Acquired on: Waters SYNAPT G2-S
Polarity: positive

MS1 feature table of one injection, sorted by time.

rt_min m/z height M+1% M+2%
11.95 420.887 1.8e2 - -
11.95 634.877 1.4e2 - -
12.03 802.789 4.4e2 - -
12.03 277.103 3.8e2 - -
12.03 341.267 3.5e2 - -
12.03 232.169 1.7e2 - -
12.08 130.065 5.0e2 - -
12.08 167.118 3.9e2 - -
12.08 496.809 2.8e2 - -
12.08 202.134 2.8e2 - -
12.08 273.108 1.8e2 - -
12.08 189.139 1.8e2 - -
12.16 180.113 6.2e2 - -
12.16 133.076 3.8e2 - -
12.16 834.738 3.4e2 - -
12.16 329.227 3.0e2 - -
12.16 817.671 2.9e2 - -
12.16 370.868 2.8e2 - -
12.16 166.133 2.6e2 - -
12.16 350.258 1.7e2 - -
12.22 171.099 1.1e3 - -
12.22 239.088 4.2e2 - -
12.22 286.952 3.8e2 - -
12.22 164.144 2.6e2 - -
12.22 132.079 2.6e2 - -
12.22 338.284 2.4e2 - -
12.22 165.137 2.3e2 - -
12.22 359.200 2.2e2 - -
12.22 441.292 2.1e2 - -
12.22 172.113 2.1e2 - -
12.22 335.093 1.4e2 - -
12.30 149.108 4.5e2 - -
12.30 153.114 3.9e2 - -
12.30 190.133 3.9e2 - -
12.30 221.164 3.0e2 - -
12.30 313.234 2.9e2 - -
12.30 206.128 2.8e2 - -
12.30 366.141 2.6e2 - -
12.30 184.890 2.3e2 - -
12.30 305.100 2.2e2 - -
12.30 150.091 2.1e2 - -
12.30 204.114 1.9e2 - -
12.30 357.115 1.8e2 - -
12.30 533.217 1.7e2 - -
12.36 376.217 4.7e2 - -
12.36 505.165 4.1e2 - -
12.36 107.061 3.3e2 - -
12.36 178.097 2.9e2 - -
12.36 454.831 2.6e2 - -
12.36 829.713 2.4e2 - -
12.36 274.097 2.3e2 - -
12.36 334.098 2.1e2 - -
12.36 173.109 2.1e2 - -
12.36 714.739 2.1e2 - -
12.36 646.757 1.8e2 - -
12.41 201.074 7.1e2 - -
12.41 614.812 6.7e2 - -
12.41 240.003 5.0e2 - -
12.41 719.514 4.0e2 - -
12.41 353.205 3.9e2 - -
12.41 301.139 3.3e2 - -
12.41 464.856 3.2e2 - -
12.41 138.092 2.7e2 - -
12.41 417.113 2.6e2 - -
12.41 345.185 2.5e2 - -
12.41 366.237 2.3e2 - -
12.41 383.316 1.6e2 - -
12.49 342.859 6.7e2 - -
12.49 258.279 3.2e2 - -
12.49 177.138 3.0e2 - -
12.49 846.709 2.9e2 - -
12.49 140.082 2.3e2 - -
12.49 752.779 2.0e2 - -
12.55 229.105 3.2e2 - -
12.55 305.153 3.1e2 - -
12.55 108.949 2.7e2 - -
12.55 304.298 2.4e2 - -
12.55 100.075 2.3e2 - -
12.55 681.276 2.1e2 - -
12.55 420.883 1.9e2 - -
12.55 302.925 1.9e2 - -
12.63 224.030 4.9e2 - -
12.63 396.868 3.5e2 - -
12.63 761.564 3.3e2 - -
12.63 152.081 2.9e2 - -
12.63 168.137 2.2e2 - -
12.68 273.167 2.0e3 - -
12.68 111.092 1.2e3 - -
12.68 271.189 7.9e2 - -
12.68 845.708 4.1e2 - -
12.68 430.243 3.8e2 - -
12.68 103.075 3.8e2 - -
12.68 302.077 3.0e2 - -
12.68 126.066 3.0e2 - -
12.68 338.287 2.6e2 - -
12.68 761.572 2.2e2 - -
12.68 204.111 2.1e2 - -
12.68 220.146 2.0e2 - -
12.76 536.163 2.7e3 47 -
12.76 831.684 6.0e2 - -
12.76 161.108 4.4e2 - -
12.76 467.202 4.2e2 - -
12.76 194.129 3.7e2 - -
12.76 192.114 3.7e2 - -
12.76 163.123 3.3e2 - -
12.76 639.762 2.8e2 - -
12.76 126.077 2.5e2 - -
12.76 445.166 2.5e2 - -
12.76 126.102 2.4e2 - -
12.76 127.086 2.4e2 - -
12.76 178.159 2.3e2 - -
12.76 550.627 2.3e2 - -
12.76 141.065 2.0e2 - -
12.76 257.101 1.9e2 - -
12.82 333.094 1.2e3 - -
12.82 483.175 5.9e2 - -
12.82 549.190 4.6e2 - -
12.82 297.240 3.8e2 - -
12.82 150.128 3.6e2 - -
12.82 595.231 3.2e2 - -
12.82 167.090 2.7e2 - -
12.82 400.215 2.6e2 - -
12.82 366.136 2.6e2 - -
12.82 126.111 2.4e2 - -
12.82 126.091 2.3e2 - -
12.82 180.149 2.1e2 - -
12.82 548.826 1.7e2 - -
12.88 122.096 1.3e3 - -
12.88 236.166 4.9e2 - -
12.88 698.776 3.3e2 - -
12.88 329.191 3.1e2 - -
12.88 461.143 3.1e2 - -
12.88 612.180 2.6e2 - -
12.88 606.779 2.5e2 - -
12.96 166.108 4.7e2 - -
12.96 620.755 2.9e2 - -
12.96 166.951 2.7e2 - -
12.96 165.048 2.2e2 - -
12.96 162.128 1.8e2 - -
13.01 289.068 9.2e2 - -
13.01 421.146 7.5e2 - -
13.01 381.109 6.1e2 - -
13.01 354.283 5.6e2 - -
13.01 318.123 5.2e2 - -
13.01 191.117 3.2e2 - -
13.01 435.166 3.2e2 - -
13.01 251.046 2.2e2 - -
13.09 162.103 8.7e2 - -
13.09 139.098 5.2e2 - -
13.09 280.096 3.9e2 - -
13.09 135.092 3.7e2 - -
13.15 247.166 2.9e3 - -
13.15 164.128 1.1e3 - -
13.15 189.113 1.1e3 - -
13.15 107.060 1.0e3 - -
13.15 377.120 1.0e3 - -
13.15 137.108 9.0e2 - -
13.15 243.120 7.6e2 - -
13.15 259.915 6.4e2 - -
13.15 216.125 5.7e2 - -
13.15 204.124 4.1e2 - -
13.15 283.223 3.5e2 - -
13.15 154.098 3.4e2 - -
13.15 121.076 3.0e2 - -
13.15 756.726 2.5e2 - -
13.23 375.213 2.2e3 - -
13.23 146.980 2.0e3 - -
13.23 213.111 1.8e3 - -
13.23 110.071 1.0e3 - -
13.23 290.074 9.0e2 - -
13.23 109.076 8.5e2 - -
13.23 178.122 8.3e2 - -
13.23 463.872 8.3e2 - -
13.23 479.850 8.0e2 - -
13.23 271.187 7.1e2 - -
13.23 136.087 6.5e2 - -
13.23 295.165 5.1e2 - -
13.23 255.122 4.8e2 - -
13.23 249.048 4.8e2 - -
13.23 107.967 4.3e2 - -
13.23 449.197 4.2e2 - -
13.23 398.240 3.8e2 - -
13.23 192.910 3.4e2 - -
13.29 410.847 3.0e3 - -
13.29 750.784 2.5e3 - -
13.29 614.808 2.3e3 - -
13.29 494.806 1.7e3 - -
13.29 310.911 1.5e3 - -
13.29 124.923 1.1e3 - -
13.29 100.112 1.1e3 - -
13.29 426.823 1.0e3 - -
13.29 630.778 9.9e2 41 -
13.29 206.885 8.1e2 - -
13.29 412.844 8.0e2 - -
13.29 315.176 7.7e2 - -
13.29 454.827 7.6e2 - -
13.29 290.847 7.5e2 - -
13.29 845.692 7.4e2 86 -
13.29 139.915 7.4e2 - -
13.29 177.113 6.0e2 - -
13.29 207.124 5.7e2 - -
13.29 123.941 4.8e2 - -
13.29 495.822 4.4e2 - -
13.29 274.170 4.3e2 - -
13.29 209.139 3.0e2 - -
13.35 216.922 1.0e3 - -
13.35 134.072 1.0e3 - -
13.48 108.961 2.3e3 - -
13.48 133.064 1.6e3 - -
13.48 156.889 1.6e3 - -
13.48 113.941 9.6e2 - -
13.48 197.916 8.9e2 - -
13.56 131.930 2.9e3 - -
13.56 241.883 2.2e3 - -
13.56 111.969 1.4e3 - -
13.56 115.979 8.2e2 - -
13.62 114.963 8.2e2 - -
13.62 139.963 6.7e2 - -
13.62 127.979 5.6e2 - -
13.62 185.892 5.1e2 - -
13.62 290.858 4.9e2 - -
13.70 247.892 1.9e3 - -
13.70 201.887 1.6e3 - -
13.70 279.864 1.5e3 - -
13.70 258.886 1.1e3 - -
13.70 160.964 9.0e2 - -
13.70 217.860 7.7e2 - -
13.70 357.841 7.7e2 - -
13.70 138.960 6.0e2 - -
13.70 186.957 5.9e2 - -
13.70 244.916 5.5e2 - -
13.70 129.981 5.5e2 - -
13.70 188.938 5.2e2 - -
13.70 146.952 4.2e2 - -
13.70 233.914 4.0e2 - -
13.70 261.908 2.9e2 - -
13.76 172.977 2.3e3 - -
13.76 131.951 2.1e3 - -
13.76 145.930 1.2e3 - -
13.76 135.992 1.2e3 - -
13.76 392.814 1.1e3 - -
13.76 218.868 9.9e2 - -
13.76 201.956 6.8e2 - -
13.81 114.971 2.8e3 - -
13.81 275.888 1.6e3 - -
13.81 303.883 1.3e3 - -
13.81 246.862 1.2e3 - -
13.81 234.862 1.2e3 - -
13.81 269.912 9.0e2 - -
13.81 172.862 8.4e2 - -
13.81 192.922 8.4e2 - -
13.81 219.898 8.2e2 - -
13.81 222.959 6.7e2 - -
13.81 100.932 6.1e2 - -
13.81 133.912 5.9e2 - -
13.81 196.410 5.9e2 - -
13.81 325.870 5.0e2 - -
13.81 201.865 4.7e2 - -
13.81 210.937 4.4e2 - -
13.81 183.958 4.3e2 - -
13.81 140.971 3.7e2 - -
13.81 142.930 3.5e2 - -
13.89 191.940 2.7e3 - -
13.89 192.949 1.8e3 - -
13.89 276.885 1.4e3 - -
13.89 124.956 1.3e3 - -
13.89 101.940 1.3e3 - -
13.89 411.755 1.1e3 - -
13.89 219.931 7.4e2 - -
13.89 260.862 7.0e2 - -
13.89 287.916 6.5e2 - -
13.89 150.915 6.0e2 - -
13.89 412.760 5.1e2 - -
13.89 270.910 5.0e2 - -
13.89 155.960 4.5e2 - -
13.89 124.977 3.7e2 - -
13.89 348.885 3.7e2 - -
13.89 157.960 3.6e2 - -
13.89 408.788 3.5e2 - -
13.89 173.931 2.9e2 - -
13.89 171.419 2.4e2 - -
13.89 232.867 2.4e2 - -
13.89 301.888 2.4e2 - -
13.89 471.788 2.3e2 - -
13.89 128.950 2.0e2 - -
13.95 213.922 1.1e3 - -
13.95 367.826 5.4e2 - -
13.95 197.911 5.3e2 - -
13.95 255.877 4.0e2 - -
13.95 177.967 4.0e2 - -
13.95 207.110 3.7e2 - -
13.95 269.874 2.9e2 - -
13.95 130.943 1.8e2 - -
14.03 208.944 2.7e3 - -
14.03 309.937 1.1e3 - -
14.03 149.906 7.2e2 - -
14.03 322.889 5.6e2 - -
14.03 269.916 5.3e2 - -
14.03 234.944 5.0e2 - -
14.03 396.791 4.5e2 - -
14.03 425.785 2.8e2 - -
14.03 317.849 2.8e2 - -
14.03 228.892 2.5e2 - -
14.03 135.946 1.9e2 - -
14.03 173.871 1.5e2 - -
14.08 168.917 4.9e2 - -
14.08 152.922 4.2e2 - -
14.08 130.978 3.9e2 - -
14.08 183.922 3.0e2 - -
14.08 193.945 2.9e2 - -
14.08 263.904 2.4e2 - -
14.08 221.163 1.6e2 - -
14.08 373.818 1.6e2 - -
14.16 227.949 2.7e2 - -
14.16 248.903 2.3e2 - -
14.16 402.805 2.1e2 - -
14.16 261.921 1.6e2 - -
14.16 179.990 1.1e2 - -
14.22 266.915 4.0e2 - -
14.22 112.977 2.7e2 - -
14.22 386.834 2.4e2 - -
14.22 394.852 1.9e2 - -
14.27 219.927 3.7e2 - -
14.27 113.952 2.2e2 - -
14.27 238.941 2.1e2 - -
14.35 226.965 3.5e2 - -
14.35 226.891 2.0e2 - -
14.41 191.933 6.1e2 - -
14.41 168.923 2.5e2 - -
14.41 309.175 1.3e2 - -
14.49 287.098 5.1e2 - -
14.49 270.892 3.2e2 - -
14.49 152.071 2.6e2 - -
14.49 282.225 2.0e2 - -
14.54 311.935 1.8e2 - -
14.54 218.913 1.8e2 - -
14.54 432.773 1.5e2 - -
14.68 273.884 2.6e2 - -
